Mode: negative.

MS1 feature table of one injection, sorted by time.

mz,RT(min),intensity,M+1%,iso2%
352.861,18.70,1.0e1,-,-
304.873,18.70,4.1e0,-,-
583.693,18.70,2.0e0,-,-
206.977,18.71,1.8e1,-,-
424.782,18.71,7.1e0,-,-
129.879,18.71,5.1e0,-,-
218.872,18.71,1.4e1,-,-
145.931,18.71,9.1e0,-,-
728.615,18.71,4.1e0,-,-
162.981,18.74,1.6e1,-,-
178.979,18.74,1.5e1,-,-
164.895,18.74,7.7e0,-,-
206.926,18.74,7.1e0,-,-
118.996,18.75,1.0e1,-,-
512.746,18.76,4.1e0,-,-
459.753,18.76,4.1e0,-,-
475.796,18.76,2.0e0,-,-
159.898,18.77,1.1e1,-,-
202.928,18.77,3.0e0,-,-
142.940,18.78,3.2e0,-,-
136.873,18.78,3.0e0,-,-
118.992,18.79,8.9e0,-,-
302.888,18.79,2.0e0,-,-
259.863,18.80,2.0e0,-,-
136.911,18.81,3.0e0,-,-
492.695,18.82,2.0e0,-,-
146.940,18.83,2.4e1,-,-
496.744,18.83,6.1e0,-,-
100.932,18.84,8.1e0,-,-
158.884,18.84,3.0e0,-,-
621.700,18.85,2.0e0,-,-
235.911,18.86,2.0e0,-,-
174.876,18.87,1.3e1,-,-
504.734,18.87,3.0e0,-,-
647.645,18.87,2.0e0,-,-
173.877,18.88,2.0e1,-,-
183.021,18.88,1.7e1,-,-
307.863,18.88,1.5e1,-,-
352.849,18.89,7.1e0,-,-
178.983,18.92,1.1e1,-,-
134.992,18.92,1.1e1,-,-
100.961,18.92,4.1e0,-,-
333.792,18.92,3.0e0,-,-
263.865,18.93,1.4e1,-,-
158.902,18.94,5.1e0,-,-
101.942,18.94,4.1e0,-,-
136.916,18.95,4.1e0,-,-
138.909,18.95,3.0e0,-,-
263.877,18.96,1.3e1,-,-
129.882,18.96,6.1e0,-,-
144.896,18.97,4.1e0,-,-
118.996,18.98,7.1e0,-,-
105.940,18.98,6.1e0,-,-
118.992,18.98,1.2e1,-,-
160.901,18.98,7.1e0,-,-
134.989,18.99,1.6e1,-,-
178.978,18.99,1.3e1,-,-
206.928,18.99,4.1e0,-,-
147.879,18.99,2.0e0,-,-
261.888,19.00,3.0e0,-,-
157.938,19.01,4.1e0,-,-
533.732,19.01,3.0e0,-,-
188.887,19.01,3.0e0,-,-
150.919,19.02,6.1e0,-,-
427.816,19.02,5.1e0,-,-
180.903,19.03,5.1e0,-,-
101.944,19.03,7.6e0,-,-
171.879,19.04,3.0e0,-,-
190.869,19.05,3.0e0,-,-
162.990,19.06,1.9e1,-,-
262.856,19.06,1.6e1,-,-
229.027,19.06,6.1e0,-,-
185.881,19.06,2.0e0,-,-
116.929,19.07,1.7e1,-,-
145.929,19.07,1.2e1,-,-
174.884,19.07,8.3e0,-,-
218.874,19.09,1.4e1,-,-
342.824,19.09,3.0e0,-,-
537.758,19.11,3.0e0,-,-
229.016,19.12,7.7e0,-,-
174.883,19.13,8.8e0,-,-
206.975,19.15,2.1e1,-,-
156.898,19.15,9.1e0,-,-
134.867,19.15,5.1e0,-,-
178.984,19.16,1.4e1,-,-
176.857,19.17,4.1e0,-,-
103.923,19.19,1.2e1,-,-
129.884,19.19,6.8e0,-,-
136.916,19.19,3.0e0,-,-
116.932,19.20,1.6e1,-,-
150.921,19.21,6.1e0,-,-
178.838,19.22,4.1e0,-,-
625.624,19.22,2.0e0,-,-
145.935,19.23,1.0e1,-,-
100.936,19.23,6.1e0,-,-
128.931,19.23,4.6e0,-,-
146.940,19.25,2.2e1,-,-
130.896,19.25,4.1e0,-,-
173.874,19.25,2.1e1,-,-
206.978,19.25,2.1e1,-,-
195.917,19.25,3.0e0,-,-
134.986,19.26,1.4e1,-,-
156.895,19.26,1.3e1,-,-
162.898,19.26,1.3e1,-,-
144.967,19.27,3.0e0,-,-
142.945,19.27,3.0e0,-,-
470.778,19.29,3.0e0,-,-
112.992,19.29,3.0e0,-,-
229.019,19.30,7.1e0,-,-
105.932,19.30,5.8e0,-,-
101.945,19.30,5.6e0,-,-
152.907,19.30,5.1e0,-,-
236.867,19.31,2.0e0,-,-
118.993,19.31,1.0e1,-,-
129.882,19.32,5.1e0,-,-
620.021,19.32,4.1e0,-,-
163.888,19.32,2.0e0,-,-
112.992,19.33,3.0e0,-,-
101.939,19.34,7.2e0,-,-
146.884,19.34,5.3e0,-,-
183.017,19.35,1.9e1,-,-
250.850,19.35,4.1e0,-,-
234.919,19.35,2.0e0,-,-
248.952,19.36,2.0e0,-,-
217.858,19.37,1.3e1,-,-
162.894,19.40,1.7e1,-,-
217.870,19.41,5.1e0,-,-
501.743,19.42,3.0e0,-,-
346.794,19.43,2.0e0,-,-
128.931,19.44,3.0e0,-,-
